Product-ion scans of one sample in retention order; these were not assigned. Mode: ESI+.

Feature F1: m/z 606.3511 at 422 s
strong (>30%): 409.0914
medium (5-30%): 146.8956 190.9545 278.9726 309.0194 367.0565 570.5576 571.2142 588.3801 589.3473
weak (<5%): 234.9716 323.0652 353.1650

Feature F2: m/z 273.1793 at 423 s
strong (>30%): 255.2430
medium (5-30%): 109.0270 147.0247 149.1532 163.1060 173.1541 177.2126 203.1884 213.2427 227.1001 230.8989 241.1672 245.2707 256.1418

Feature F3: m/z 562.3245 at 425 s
strong (>30%): 145.0680 147.0471
medium (5-30%): 103.0207 189.0942 191.0735 221.0844
weak (<5%): 117.0730 161.0991 233.1201 235.0998

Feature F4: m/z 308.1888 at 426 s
strong (>30%): 176.0869 218.0674 267.0883
medium (5-30%): 102.0919 128.9640 171.0245 285.0104 290.0818
weak (<5%): 291.2163

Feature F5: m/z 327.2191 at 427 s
strong (>30%): 267.1628 285.1733
medium (5-30%): 268.1664
weak (<5%): 98.9750 286.1768

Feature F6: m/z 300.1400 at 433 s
strong (>30%): 228.2492 268.3111 282.2874 283.2104
medium (5-30%): 82.0575 237.1182 240.1360 240.9476 242.2380 242.8500 257.1471 258.0977 271.2014 286.2796

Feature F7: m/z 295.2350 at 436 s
strong (>30%): 220.1320
medium (5-30%): 277.2414

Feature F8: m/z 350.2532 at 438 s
strong (>30%): 171.0587 218.1234
medium (5-30%): 143.0142 144.0529 332.2590

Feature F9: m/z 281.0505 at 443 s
strong (>30%): 207.0466 263.1883
medium (5-30%): 111.1393 115.0442 123.0617 137.1451 150.9189 169.1514 206.0335 223.0847 235.1702 245.1680 265.9650 267.1360

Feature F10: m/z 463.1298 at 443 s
strong (>30%): 407.0956 431.0231 445.1508 446.2089
medium (5-30%): 253.1906 343.0237 371.1052 377.8943 403.2012 405.2266 416.9739 427.0398 443.2539 455.0247

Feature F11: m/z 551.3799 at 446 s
strong (>30%): 146.9817 346.3329 492.3076
medium (5-30%): 368.3152 551.3809

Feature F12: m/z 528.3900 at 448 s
strong (>30%): 184.1380 511.4274
weak (<5%): 510.5280

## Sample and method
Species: Homo sapiens
MS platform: LTQ Velos ETD
Study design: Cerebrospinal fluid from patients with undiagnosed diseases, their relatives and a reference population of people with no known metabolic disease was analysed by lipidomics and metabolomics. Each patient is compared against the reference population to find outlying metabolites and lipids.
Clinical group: undiagnosed disease patient or relative
Method: LC-MS/MS lipidomics, positive mode
Material: cerebrospinal fluid
Project: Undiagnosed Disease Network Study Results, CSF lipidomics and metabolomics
